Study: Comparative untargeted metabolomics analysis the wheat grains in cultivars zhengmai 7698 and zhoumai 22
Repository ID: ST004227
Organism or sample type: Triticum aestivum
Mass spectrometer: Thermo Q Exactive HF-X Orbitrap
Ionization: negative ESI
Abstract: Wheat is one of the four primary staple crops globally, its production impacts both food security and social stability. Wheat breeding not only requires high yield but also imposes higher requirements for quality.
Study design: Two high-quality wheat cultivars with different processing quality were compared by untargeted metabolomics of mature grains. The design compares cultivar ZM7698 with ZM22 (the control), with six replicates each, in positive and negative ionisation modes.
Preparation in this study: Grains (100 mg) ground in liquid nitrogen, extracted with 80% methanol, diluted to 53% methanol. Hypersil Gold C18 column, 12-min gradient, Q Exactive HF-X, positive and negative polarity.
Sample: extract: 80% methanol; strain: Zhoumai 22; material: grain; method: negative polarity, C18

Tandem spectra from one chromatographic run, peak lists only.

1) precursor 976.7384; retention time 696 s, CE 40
peakList = [(78.9585, 16.8), (152.9953, 5.9), (255.2330, 42.9), (279.2331, 100.0), (300.9962, 33.1), (323.1300, 6.1), (368.4036, 6.1), (636.8471, 5.6), (709.6699, 9.0), (976.7413, 71.4)]

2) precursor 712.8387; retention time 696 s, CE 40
peakList = [(90.0020, 26.7), (174.9561, 30.3), (258.0555, 27.8), (301.0070, 100.0), (374.2957, 27.1)]

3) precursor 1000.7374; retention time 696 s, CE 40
peakList = [(78.9586, 16.3), (174.9570, 5.6), (234.2778, 4.8), (279.2330, 100.0), (300.9710, 16.7), (301.0131, 9.8), (710.5721, 6.6), (710.6960, 8.3), (1000.7377, 74.2)]

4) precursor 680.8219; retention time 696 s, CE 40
peakList = [(123.0389, 52.9), (230.2864, 55.0), (300.9653, 83.9), (301.0102, 100.0), (335.9369, 63.6)]

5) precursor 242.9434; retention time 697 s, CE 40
peakList = [(118.9653, 15.3), (146.9603, 72.9), (160.9761, 2.3), (174.9555, 100.0)]

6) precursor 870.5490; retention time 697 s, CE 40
peakList = [(102.0662, 10.6), (112.9853, 18.8), (300.9868, 100.0), (427.2511, 13.4), (663.0546, 12.4), (710.1478, 35.0), (749.6005, 12.9), (830.4576, 12.9)]

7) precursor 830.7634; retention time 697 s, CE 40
peakList = [(58.9601, 29.7), (115.9795, 31.4), (300.9775, 100.0), (301.0141, 55.3)]

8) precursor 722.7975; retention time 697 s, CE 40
peakList = [(217.1284, 100.0), (300.9738, 33.8), (526.0543, 18.8), (620.8953, 20.5)]

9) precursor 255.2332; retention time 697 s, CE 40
peakList = [(64.0025, 2.2), (159.1902, 2.4), (170.9902, 3.0), (214.9953, 5.3), (223.0289, 10.0), (235.0028, 6.2), (243.8459, 2.3), (255.2331, 100.0)]

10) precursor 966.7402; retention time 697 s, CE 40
peakList = [(69.9901, 25.1), (86.9062, 24.4), (274.0910, 24.4), (287.1618, 31.8), (300.9998, 100.0), (503.9379, 29.4), (550.4519, 30.1), (786.1035, 37.4)]

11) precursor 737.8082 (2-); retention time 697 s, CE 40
peakList = [(152.9941, 38.6), (221.6785, 26.1), (221.6991, 37.3), (279.2335, 100.0), (280.2361, 41.7), (300.9585, 17.7), (301.0066, 38.9), (704.8733, 17.4), (847.7816, 17.5), (967.7214, 21.9)]

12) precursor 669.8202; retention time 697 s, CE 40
peakList = [(53.8320, 9.7), (62.4063, 20.0), (66.8210, 8.7), (87.7822, 9.0), (134.2433, 9.5), (161.7610, 9.7), (215.3089, 16.3), (215.3336, 100.0), (300.9719, 18.2), (301.0111, 19.6)]

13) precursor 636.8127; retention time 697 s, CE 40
peakList = [(101.1075, 16.6), (174.9568, 34.7), (223.2043, 17.7), (261.0339, 17.7), (278.8285, 19.1), (300.9792, 100.0), (311.2971, 33.1)]

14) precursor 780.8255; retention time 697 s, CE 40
peakList = [(300.9716, 100.0), (301.0152, 61.5), (709.8723, 40.8), (709.9855, 22.4)]

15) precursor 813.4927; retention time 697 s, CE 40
peakList = [(58.8898, 6.6), (73.0138, 7.1), (150.1902, 7.4), (214.7868, 100.0), (279.2350, 9.6), (300.9945, 27.0), (312.9477, 8.2), (433.4847, 7.3)]

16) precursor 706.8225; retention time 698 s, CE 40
peakList = [(146.9621, 22.1), (174.9580, 24.8), (215.9718, 100.0), (300.9834, 20.8), (304.9198, 15.3), (341.0831, 10.2), (361.9785, 10.2), (413.3300, 12.1), (434.8774, 18.2), (609.7217, 9.8)]

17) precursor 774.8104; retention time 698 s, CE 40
peakList = [(174.9559, 18.1), (195.9204, 14.8), (270.7478, 14.3), (300.9843, 100.0), (307.7117, 13.4), (709.4039, 42.9), (772.4822, 16.3)]

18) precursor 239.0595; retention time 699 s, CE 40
peakList = [(74.9898, 6.8), (91.0210, 7.1), (102.9566, 5.0), (149.0103, 3.1), (158.9258, 2.7), (190.9937, 2.6), (218.9890, 2.4), (222.9925, 2.9), (223.0282, 100.0), (239.0631, 4.3)]

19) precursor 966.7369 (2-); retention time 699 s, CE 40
peakList = [(171.5734, 24.9), (300.9708, 100.0), (301.0124, 58.1), (335.3579, 24.9), (557.9646, 30.2), (710.4591, 32.3), (710.5818, 30.9), (1314.0081, 29.2), (1787.6827, 29.3), (1854.6478, 29.5)]

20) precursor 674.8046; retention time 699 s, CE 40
peakList = [(87.1085, 16.3), (115.9341, 19.8), (122.0585, 18.7), (301.0007, 100.0)]

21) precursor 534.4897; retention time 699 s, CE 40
peakList = [(86.0600, 3.5), (146.9608, 3.3), (174.9556, 3.7), (225.2225, 15.5), (237.2211, 4.5), (253.2175, 2.9), (280.2651, 7.9), (300.9559, 2.2), (301.0144, 2.5), (534.4898, 100.0)]

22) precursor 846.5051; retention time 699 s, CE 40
peakList = [(88.0121, 12.1), (93.0232, 15.2), (125.9014, 15.9), (133.1127, 16.0), (300.9827, 100.0), (321.8506, 15.5), (710.9446, 26.5)]

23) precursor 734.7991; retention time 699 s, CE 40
peakList = [(73.0701, 24.2), (79.1028, 23.6), (207.0736, 24.9), (290.0743, 28.5), (300.9718, 100.0), (301.0159, 55.4), (309.7877, 27.3), (711.3542, 34.0), (711.4860, 26.5)]

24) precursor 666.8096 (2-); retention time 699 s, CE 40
peakList = [(215.7455, 100.0), (267.2324, 42.7), (300.9909, 25.7), (323.3326, 38.1), (366.3759, 27.1), (367.3600, 28.3), (369.3368, 26.1), (408.3858, 37.3), (410.4012, 44.7), (422.4014, 36.5)]

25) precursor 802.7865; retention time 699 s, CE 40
peakList = [(55.9682, 4.9), (62.0244, 4.3), (78.9584, 12.6), (255.2331, 40.1), (279.2328, 100.0), (300.9739, 12.3), (301.0266, 6.9), (382.6928, 4.7), (480.3080, 6.0), (742.5522, 18.0)]

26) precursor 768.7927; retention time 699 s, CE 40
peakList = [(146.9617, 15.6), (174.9572, 29.2), (216.9914, 100.0), (279.2345, 29.3), (281.2516, 23.5), (300.9743, 14.9), (301.0061, 15.4), (304.9183, 24.2), (522.1063, 12.5)]

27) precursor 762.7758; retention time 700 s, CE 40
peakList = [(146.9621, 34.1), (174.9575, 72.7), (246.2159, 24.7), (277.2199, 51.7), (300.9756, 100.0), (434.8755, 29.5), (549.7933, 25.5), (566.5607, 25.0), (710.5065, 35.6)]

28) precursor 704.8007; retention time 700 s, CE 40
peakList = [(129.0562, 5.5), (174.9573, 10.8), (213.9726, 100.0), (252.1027, 5.9), (300.9735, 18.0), (301.0137, 10.6), (458.7063, 5.9), (640.1223, 6.9)]

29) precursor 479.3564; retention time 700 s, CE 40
peakList = [(146.9607, 5.2), (174.9568, 3.8), (241.2196, 4.0), (253.2559, 6.4), (301.0021, 19.3), (337.1890, 11.1), (351.2053, 9.7), (363.1717, 3.4), (432.8962, 6.1), (479.3583, 100.0)]

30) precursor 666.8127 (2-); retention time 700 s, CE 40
peakList = [(213.5329, 45.7), (213.5589, 100.0), (267.2335, 31.0), (300.9838, 36.9), (323.3328, 45.9), (366.3752, 26.1), (367.3601, 24.9), (408.3845, 32.0), (410.4008, 36.3), (422.4008, 37.6)]

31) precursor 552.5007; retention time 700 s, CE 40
peakList = [(146.9619, 2.5), (174.9580, 6.9), (193.0828, 2.3), (225.2222, 14.5), (237.2256, 2.5), (253.2209, 5.5), (271.2308, 3.0), (296.2645, 3.0), (300.9975, 16.8), (552.5005, 100.0)]

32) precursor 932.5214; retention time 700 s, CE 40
peakList = [(181.7997, 19.5), (251.2087, 20.9), (300.9653, 31.4), (301.0067, 100.0), (311.3080, 21.6), (446.0371, 21.6), (710.3426, 40.6)]

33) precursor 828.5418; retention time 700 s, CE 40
peakList = [(68.9949, 24.0), (112.9855, 34.1), (256.9793, 16.4), (279.2358, 18.3), (301.0023, 100.0), (338.2896, 18.4), (710.4033, 30.7)]

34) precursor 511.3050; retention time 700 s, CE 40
peakList = [(146.9602, 69.3), (152.9962, 23.4), (174.9554, 100.0), (176.9609, 24.3), (283.2638, 71.2), (301.0092, 26.8), (304.9134, 36.3), (306.9154, 67.4), (312.9075, 14.7), (511.3039, 74.4)]

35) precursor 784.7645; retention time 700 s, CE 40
peakList = [(71.9961, 20.8), (300.9969, 100.0), (339.7237, 22.9), (365.1619, 23.5), (469.6686, 27.4), (710.6664, 25.8)]

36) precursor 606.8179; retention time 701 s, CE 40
peakList = [(145.1760, 16.4), (180.9237, 16.9), (278.9201, 21.1), (300.9984, 100.0), (364.4409, 18.8)]

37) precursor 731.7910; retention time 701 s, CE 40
peakList = [(89.8799, 16.4), (158.9920, 20.7), (279.0136, 15.6), (300.9951, 100.0), (643.4745, 14.8), (647.1979, 14.5)]

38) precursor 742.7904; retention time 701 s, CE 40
peakList = [(59.0128, 3.6), (78.9578, 10.5), (255.2331, 40.3), (279.2009, 3.0), (279.2331, 100.0), (280.2384, 2.5), (300.9674, 3.4), (301.0162, 3.6), (480.3150, 2.6), (562.5272, 2.9)]

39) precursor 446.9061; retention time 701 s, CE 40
peakList = [(118.9658, 2.7), (146.9603, 41.7), (174.9306, 2.3), (174.9555, 100.0), (242.9436, 43.5), (310.9324, 7.3)]

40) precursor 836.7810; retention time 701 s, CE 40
peakList = [(220.7862, 49.8), (272.8759, 47.7), (294.6784, 58.3), (300.9668, 60.1), (301.0008, 100.0), (354.8799, 48.9), (472.8357, 44.7), (672.6099, 64.2)]

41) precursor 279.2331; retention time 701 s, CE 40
peakList = [(120.9610, 56.9), (136.9311, 9.6), (146.9603, 28.2), (148.9564, 72.8), (164.9264, 19.4), (174.9554, 26.7), (194.9298, 7.2), (222.9245, 12.8), (250.9198, 29.2), (279.2330, 100.0)]

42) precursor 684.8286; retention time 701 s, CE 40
peakList = [(86.0470, 16.4), (174.9564, 32.3), (190.8006, 17.8), (300.9994, 100.0), (453.1680, 20.2)]

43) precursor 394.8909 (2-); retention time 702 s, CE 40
peakList = [(102.9476, 44.6), (146.9381, 54.5), (146.9604, 45.7), (174.9557, 100.0), (190.9279, 70.4), (214.7275, 31.4), (221.6967, 12.9), (242.9434, 33.3), (258.9193, 13.7), (265.1517, 24.1)]

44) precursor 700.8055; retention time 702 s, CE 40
peakList = [(146.9603, 56.4), (174.9554, 86.1), (215.7543, 100.0), (215.7800, 18.6), (257.2813, 12.8), (300.9695, 19.5), (301.0028, 20.3), (304.9175, 44.6), (434.8782, 18.2), (564.8363, 25.1)]

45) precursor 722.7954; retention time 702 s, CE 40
peakList = [(77.8860, 14.2), (165.0658, 15.5), (300.9759, 100.0), (301.0179, 24.7), (338.1238, 13.9), (592.3823, 16.2), (711.0054, 37.1)]

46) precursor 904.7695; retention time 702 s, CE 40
peakList = [(127.1430, 14.8), (300.9982, 100.0), (699.7927, 19.5), (710.9240, 27.0)]

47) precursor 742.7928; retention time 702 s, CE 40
peakList = [(59.0131, 3.4), (78.9578, 11.3), (152.9966, 2.3), (255.2332, 39.5), (279.2010, 3.5), (279.2331, 100.0), (281.2508, 3.0), (300.9589, 3.5), (301.0092, 3.7), (480.3151, 3.4)]

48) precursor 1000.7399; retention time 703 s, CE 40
peakList = [(78.0904, 3.2), (78.9584, 14.8), (279.2331, 100.0), (300.9819, 14.1), (1000.7390, 66.8)]

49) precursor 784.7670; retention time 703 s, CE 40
peakList = [(69.8974, 12.5), (89.0592, 12.0), (233.9356, 12.3), (260.8048, 12.8), (300.9896, 100.0), (400.1926, 12.3), (473.7067, 12.4), (586.2035, 11.3), (710.7783, 22.7)]

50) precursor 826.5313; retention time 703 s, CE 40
peakList = [(101.8892, 17.3), (110.9747, 93.9), (160.9968, 16.5), (279.2371, 18.0), (300.9898, 100.0), (522.7043, 17.8), (561.5915, 18.5), (711.7407, 32.5), (789.3347, 17.2), (802.9651, 19.8)]

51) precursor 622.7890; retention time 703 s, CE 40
peakList = [(58.0670, 45.6), (164.9278, 66.7), (300.9695, 93.6), (301.0082, 100.0), (301.0339, 45.6), (573.3087, 49.4)]

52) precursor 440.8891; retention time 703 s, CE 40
peakList = [(118.9652, 5.3), (146.9603, 61.5), (160.9761, 2.1), (174.9554, 100.0), (216.8930, 5.2), (304.9142, 96.6)]

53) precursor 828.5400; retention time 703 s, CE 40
peakList = [(112.9852, 40.6), (160.8313, 20.8), (276.9334, 18.1), (281.2504, 37.7), (300.9991, 100.0), (337.3785, 18.6), (385.6673, 18.7), (580.1738, 20.1), (760.1378, 19.0), (819.3846, 19.8)]

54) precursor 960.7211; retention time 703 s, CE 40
peakList = [(125.9520, 25.9), (126.8660, 32.1), (225.9756, 32.8), (300.9689, 84.5), (301.0126, 100.0), (328.9151, 24.6), (710.4706, 32.9)]

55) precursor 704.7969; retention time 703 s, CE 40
peakList = [(57.9755, 19.4), (87.9052, 20.4), (120.9650, 19.0), (144.8724, 18.4), (300.9682, 61.9), (301.0105, 100.0), (304.3690, 20.8), (353.9990, 18.6)]

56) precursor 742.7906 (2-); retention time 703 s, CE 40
peakList = [(168.0423, 3.5), (224.0690, 2.3), (255.2329, 39.7), (279.2329, 100.0), (280.2356, 2.7), (281.2483, 2.7), (282.2521, 2.1), (480.3118, 2.9)]

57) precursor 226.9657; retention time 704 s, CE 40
peakList = [(70.9981, 4.5), (86.9927, 8.7), (92.9954, 4.6), (102.9877, 11.5), (110.9756, 5.5), (114.9877, 16.3), (130.9827, 77.6), (142.9933, 6.3), (158.9778, 100.0), (163.0003, 5.6)]

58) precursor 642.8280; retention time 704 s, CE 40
peakList = [(62.4664, 40.5), (282.1397, 20.5), (300.9856, 100.0), (382.8279, 18.5)]

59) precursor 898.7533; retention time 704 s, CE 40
peakList = [(62.9250, 23.8), (147.1479, 25.4), (166.1670, 25.5), (287.9355, 26.3), (300.9720, 100.0), (301.0149, 60.8), (710.6744, 35.4)]

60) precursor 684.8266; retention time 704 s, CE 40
peakList = [(62.9236, 11.6), (132.0471, 10.8), (159.2079, 13.9), (174.9562, 16.5), (300.9905, 100.0), (480.4939, 12.6)]

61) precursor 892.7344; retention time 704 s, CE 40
peakList = [(101.9689, 21.1), (134.9926, 20.8), (300.9727, 100.0), (301.0152, 62.3), (601.0189, 21.2), (710.4566, 46.1)]

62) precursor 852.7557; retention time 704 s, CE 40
peakList = [(118.9443, 20.2), (155.9887, 20.1), (228.2224, 23.9), (300.9725, 100.0), (301.0159, 57.3), (710.4468, 45.1)]

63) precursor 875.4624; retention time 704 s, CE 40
peakList = [(78.9582, 28.9), (227.1924, 16.0), (300.9789, 100.0), (324.6898, 19.2), (433.8318, 17.3), (504.4484, 16.3), (710.4631, 24.8)]

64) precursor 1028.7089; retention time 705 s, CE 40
peakList = [(80.0423, 20.2), (200.1454, 21.4), (204.7916, 20.8), (265.8371, 22.0), (300.9485, 28.8), (301.0020, 100.0), (302.8250, 21.2), (342.9145, 22.4), (608.9915, 25.0), (711.4435, 29.9)]

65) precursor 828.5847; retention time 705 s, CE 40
peakList = [(112.9853, 20.5), (279.2379, 17.3), (281.2523, 26.7), (300.9912, 100.0), (356.6812, 12.9), (467.0864, 13.8), (519.2938, 12.5), (709.3718, 24.3), (709.5049, 15.7), (754.9335, 16.0)]

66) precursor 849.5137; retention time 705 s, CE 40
peakList = [(78.9586, 32.0), (108.8858, 26.9), (241.0136, 28.6), (247.9674, 28.9), (273.1134, 29.4), (300.9934, 100.0), (367.3704, 31.4), (620.2667, 29.0)]

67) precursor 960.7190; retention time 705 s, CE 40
peakList = [(89.1023, 20.7), (300.9783, 100.0), (322.8440, 28.8), (378.4579, 20.8), (413.3289, 19.5), (650.8355, 19.4), (711.2286, 23.4), (711.3492, 29.2), (859.9857, 31.1)]

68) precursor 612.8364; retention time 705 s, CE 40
peakList = [(85.0863, 11.1), (109.8467, 12.3), (206.2190, 12.0), (210.0384, 12.6), (230.8815, 11.5), (257.7803, 12.2), (281.1422, 13.7), (300.9963, 100.0)]

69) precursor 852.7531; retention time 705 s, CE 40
peakList = [(101.0922, 27.2), (234.9253, 35.2), (300.9677, 85.0), (301.0095, 100.0), (491.1517, 29.3), (710.5350, 66.1)]

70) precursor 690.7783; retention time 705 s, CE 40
peakList = [(78.8825, 12.0), (79.0986, 15.1), (108.0404, 12.7), (200.1267, 13.0), (217.7979, 16.4), (219.1080, 14.7), (300.9904, 100.0), (323.1932, 13.3), (353.4265, 13.2), (648.1140, 13.6)]

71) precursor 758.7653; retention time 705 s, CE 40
peakList = [(205.0918, 36.2), (232.9475, 22.5), (300.9817, 100.0), (301.0330, 32.5), (336.0102, 23.1), (710.2463, 25.8)]

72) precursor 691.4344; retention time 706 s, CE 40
peakList = [(78.9587, 15.0), (146.9604, 9.3), (152.9963, 19.1), (214.9367, 23.0), (214.9624, 100.0), (277.2211, 36.1), (300.9763, 18.4), (413.2169, 18.1), (579.8424, 10.9)]

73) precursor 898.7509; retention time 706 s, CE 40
peakList = [(124.0458, 13.5), (300.9956, 100.0), (434.7195, 15.2), (710.5624, 37.4)]

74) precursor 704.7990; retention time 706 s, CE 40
peakList = [(62.5388, 29.9), (83.3985, 12.4), (92.3650, 14.3), (112.1954, 12.1), (116.7193, 13.3), (174.9568, 16.6), (176.6878, 13.6), (301.0019, 100.0), (550.0953, 14.9)]

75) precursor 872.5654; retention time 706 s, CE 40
peakList = [(126.9881, 6.1), (213.8781, 100.0), (300.9786, 25.3), (303.7561, 6.0), (868.2261, 7.6)]

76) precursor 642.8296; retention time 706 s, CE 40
peakList = [(53.8296, 10.5), (54.1496, 12.2), (62.5355, 40.2), (175.6229, 11.6), (300.9993, 100.0), (341.9274, 13.0), (474.4301, 15.8)]

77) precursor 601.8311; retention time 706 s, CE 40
peakList = [(213.7636, 100.0), (274.9347, 8.2), (300.9974, 37.1), (429.2792, 8.3), (537.1304, 8.5)]

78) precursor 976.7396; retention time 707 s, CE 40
peakList = [(76.0582, 5.0), (78.9585, 18.8), (85.9527, 4.6), (255.2330, 44.1), (279.2328, 100.0), (300.9842, 7.6), (862.5255, 5.6), (976.7387, 77.9)]

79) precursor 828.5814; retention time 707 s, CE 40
peakList = [(58.9208, 17.4), (86.9724, 18.9), (98.1004, 17.8), (112.9855, 29.9), (159.1648, 18.6), (203.9825, 20.9), (279.2352, 33.4), (281.2517, 46.4), (300.9964, 100.0), (332.9688, 18.1)]

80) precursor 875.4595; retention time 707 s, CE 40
peakList = [(66.9267, 16.4), (80.9077, 16.3), (153.9958, 15.9), (162.8545, 16.1), (300.9931, 100.0), (711.5278, 26.1)]

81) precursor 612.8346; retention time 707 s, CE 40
peakList = [(181.9401, 21.5), (300.9697, 100.0), (301.0134, 82.5), (534.4773, 19.6)]

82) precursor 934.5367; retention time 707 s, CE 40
peakList = [(103.0966, 32.4), (146.9616, 36.1), (228.2218, 27.7), (267.9162, 31.2), (300.9701, 100.0), (301.0198, 56.7), (301.0334, 40.9), (365.3001, 31.8), (793.6678, 40.4)]

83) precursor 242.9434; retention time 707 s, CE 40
peakList = [(118.9651, 13.7), (146.9602, 67.0), (160.9757, 2.1), (174.9553, 100.0)]

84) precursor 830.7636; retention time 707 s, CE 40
peakList = [(66.9337, 7.8), (215.0285, 100.0), (300.9668, 14.2), (301.0062, 18.8), (343.8564, 8.3), (447.2540, 10.0), (702.3950, 9.2)]

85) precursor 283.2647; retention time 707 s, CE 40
peakList = [(120.9627, 5.0), (148.9569, 5.9), (152.9494, 7.8), (166.9258, 5.9), (216.9917, 6.5), (221.8587, 4.2), (224.9188, 4.5), (242.9916, 5.6), (262.9971, 5.8), (283.2643, 100.0)]

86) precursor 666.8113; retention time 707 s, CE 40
peakList = [(67.0349, 14.0), (188.8430, 15.7), (300.9663, 41.3), (301.0078, 100.0), (333.7030, 17.9), (606.1476, 17.0)]

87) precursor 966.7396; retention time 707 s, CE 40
peakList = [(300.9707, 100.0), (301.0143, 71.7), (709.7374, 42.2), (780.7540, 19.6), (867.0059, 24.7)]

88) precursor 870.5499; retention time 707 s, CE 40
peakList = [(90.0884, 32.2), (110.9755, 56.5), (230.9148, 30.5), (283.7196, 34.1), (300.9732, 100.0), (301.0278, 52.0), (613.7318, 32.3), (689.6511, 34.2)]

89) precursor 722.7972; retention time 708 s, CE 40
peakList = [(152.1142, 18.5), (300.9758, 100.0), (301.0175, 39.5), (458.6998, 17.3), (560.5835, 20.1), (711.2648, 24.6)]

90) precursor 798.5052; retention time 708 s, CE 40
peakList = [(83.8999, 33.5), (97.9845, 35.7), (105.0753, 33.6), (118.9666, 49.3), (134.0648, 32.0), (145.0450, 38.8), (158.8164, 38.7), (300.9681, 100.0), (301.0303, 58.3), (710.6541, 31.2)]

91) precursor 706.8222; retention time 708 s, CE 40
peakList = [(111.9963, 27.8), (146.9629, 30.9), (174.9571, 34.9), (245.0575, 25.1), (300.9692, 100.0), (301.0135, 93.9), (304.9184, 30.5), (414.0497, 30.3), (506.0090, 27.2)]

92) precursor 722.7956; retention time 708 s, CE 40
peakList = [(58.0850, 13.3), (71.9497, 12.7), (100.0431, 14.0), (300.9882, 100.0), (710.3198, 24.4), (710.4443, 19.3)]

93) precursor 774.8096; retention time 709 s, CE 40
peakList = [(62.5195, 31.3), (120.2470, 12.8), (152.6899, 13.2), (167.6332, 11.1), (300.9883, 100.0), (341.1877, 15.2), (710.3787, 25.6)]

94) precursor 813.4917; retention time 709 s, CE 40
peakList = [(71.9739, 20.5), (197.0372, 22.8), (279.2370, 27.9), (300.9677, 64.6), (301.0091, 100.0), (448.4215, 23.7), (710.4129, 38.3), (772.1695, 29.9)]

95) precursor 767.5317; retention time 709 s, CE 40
peakList = [(175.7935, 28.3), (255.2360, 49.4), (279.2345, 49.1), (300.9977, 100.0), (322.9671, 26.5), (685.2397, 29.4)]

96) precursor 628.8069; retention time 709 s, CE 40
peakList = [(93.8830, 20.3), (164.9285, 28.9), (165.8183, 20.5), (298.3659, 21.4), (301.0050, 100.0), (436.2706, 25.0)]

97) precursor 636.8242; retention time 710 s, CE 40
peakList = [(55.0640, 15.2), (83.9326, 13.1), (174.9571, 20.0), (301.0012, 100.0), (400.7193, 14.4)]

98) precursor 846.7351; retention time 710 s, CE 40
peakList = [(158.9662, 19.4), (158.9814, 19.2), (193.9648, 21.0), (259.2276, 23.9), (300.9920, 100.0), (352.8511, 23.6), (454.2393, 24.5), (617.2532, 23.9), (711.3104, 21.2)]

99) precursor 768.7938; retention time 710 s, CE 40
peakList = [(78.9583, 26.3), (91.9253, 16.8), (174.9576, 19.8), (279.2345, 100.0), (281.2498, 90.0), (300.9678, 56.3), (301.0114, 69.5), (445.7460, 18.1), (710.2222, 46.7)]

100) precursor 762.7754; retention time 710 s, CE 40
peakList = [(134.0793, 37.2), (174.9571, 54.7), (220.8793, 70.1), (220.9013, 100.0), (240.9878, 43.6), (277.2185, 66.7), (300.9468, 37.1), (300.9696, 56.5), (301.0071, 64.2), (686.8716, 40.6)]

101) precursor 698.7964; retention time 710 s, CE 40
peakList = [(78.9585, 16.5), (216.1508, 100.0), (216.1764, 26.1), (239.2052, 22.8), (300.9756, 30.0), (301.0085, 26.0), (618.6983, 14.4)]

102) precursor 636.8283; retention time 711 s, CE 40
peakList = [(97.8817, 22.6), (174.9574, 29.6), (216.9801, 100.0), (217.0067, 85.5), (300.9721, 48.2), (301.0097, 33.9), (304.9128, 24.1), (436.2986, 25.8), (564.1204, 27.9), (599.8196, 22.5)]

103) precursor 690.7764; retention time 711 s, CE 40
peakList = [(63.9161, 13.5), (164.9283, 14.4), (300.9897, 100.0), (432.4517, 13.9), (500.9056, 13.4), (531.0721, 13.1), (540.5953, 15.1)]

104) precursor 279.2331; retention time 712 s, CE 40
peakList = [(120.9622, 28.2), (136.9315, 19.4), (146.9603, 15.3), (148.9575, 29.1), (164.9267, 45.5), (174.9557, 13.3), (214.2358, 9.8), (222.9251, 9.4), (250.9199, 14.8), (279.2333, 100.0)]

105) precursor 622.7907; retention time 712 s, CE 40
peakList = [(72.8769, 19.9), (164.9279, 43.6), (174.9564, 27.8), (294.8878, 30.5), (300.9998, 100.0), (396.3972, 21.8), (424.8480, 26.1), (612.1165, 20.7)]

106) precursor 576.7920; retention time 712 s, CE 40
peakList = [(136.9328, 7.0), (146.9602, 49.2), (164.9266, 18.5), (174.9555, 100.0), (214.2366, 18.8), (214.2632, 9.5), (294.8847, 11.2), (304.9144, 90.8), (372.9012, 13.2), (424.8494, 5.8)]

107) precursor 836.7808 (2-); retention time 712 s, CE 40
peakList = [(221.6729, 51.5), (221.6936, 100.0), (241.0113, 63.0), (255.2343, 68.9), (279.2293, 39.7), (280.2333, 52.5), (281.2474, 51.5), (300.9534, 69.4), (301.0121, 90.7), (301.0804, 43.9)]

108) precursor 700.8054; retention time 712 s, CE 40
peakList = [(146.9616, 18.2), (174.9580, 49.5), (214.7529, 100.0), (223.2817, 13.8), (301.0002, 48.5), (304.9175, 21.6), (434.8771, 14.3), (509.7968, 13.7), (587.0591, 13.9), (592.3542, 16.2)]

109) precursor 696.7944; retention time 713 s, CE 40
peakList = [(90.8781, 10.2), (141.0706, 10.3), (214.1730, 100.0), (214.1992, 56.9), (298.8126, 11.2), (300.9770, 35.0), (337.3227, 13.0), (448.6721, 11.6)]

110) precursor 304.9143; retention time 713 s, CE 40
peakList = [(118.9652, 11.5), (146.9602, 64.0), (174.9553, 100.0), (216.2366, 2.4), (304.9142, 10.2)]

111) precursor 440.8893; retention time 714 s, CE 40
peakList = [(118.9654, 6.1), (146.9604, 64.0), (164.9261, 3.1), (174.9555, 100.0), (304.9144, 89.0)]

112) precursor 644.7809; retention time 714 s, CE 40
peakList = [(55.0384, 26.4), (174.9582, 37.7), (300.9919, 100.0), (301.0500, 25.0), (309.7218, 28.6), (377.8336, 25.4), (465.8906, 25.6), (504.6090, 26.7)]

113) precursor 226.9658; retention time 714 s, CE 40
peakList = [(86.9934, 6.8), (102.9876, 10.9), (110.9745, 13.5), (114.9877, 16.6), (130.9827, 75.2), (142.9915, 10.2), (158.9777, 100.0), (162.9981, 9.6), (213.9759, 7.1), (214.0016, 21.2)]

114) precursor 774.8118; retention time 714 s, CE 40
peakList = [(56.9616, 12.8), (59.0170, 16.6), (128.8898, 13.2), (177.2107, 13.2), (300.9811, 100.0), (572.4123, 15.4), (590.9793, 16.8), (710.2904, 21.9), (710.4035, 24.5), (710.7345, 14.4)]

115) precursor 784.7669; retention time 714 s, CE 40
peakList = [(63.0290, 12.6), (172.9469, 15.0), (174.9547, 14.1), (222.0987, 16.5), (300.9872, 100.0), (397.3974, 14.4), (711.1664, 20.6)]

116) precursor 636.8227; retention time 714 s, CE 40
peakList = [(126.8476, 11.4), (195.2368, 12.1), (216.8886, 100.0), (300.9988, 25.7), (316.9188, 13.9), (443.8136, 11.6), (524.2267, 13.0), (535.2634, 13.9)]

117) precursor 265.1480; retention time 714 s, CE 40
peakList = [(96.9590, 80.2), (112.9847, 33.3), (120.9615, 6.2), (148.9567, 9.7), (178.9941, 5.0), (216.9926, 15.6), (222.9270, 9.1), (244.9844, 8.5), (250.9223, 6.2), (265.1482, 100.0)]

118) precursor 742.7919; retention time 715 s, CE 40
peakList = [(78.9582, 9.7), (113.9914, 7.0), (173.1764, 6.8), (255.2329, 32.6), (279.2330, 100.0), (300.9396, 5.8), (300.9991, 24.1), (503.5720, 7.2), (550.1857, 8.0)]
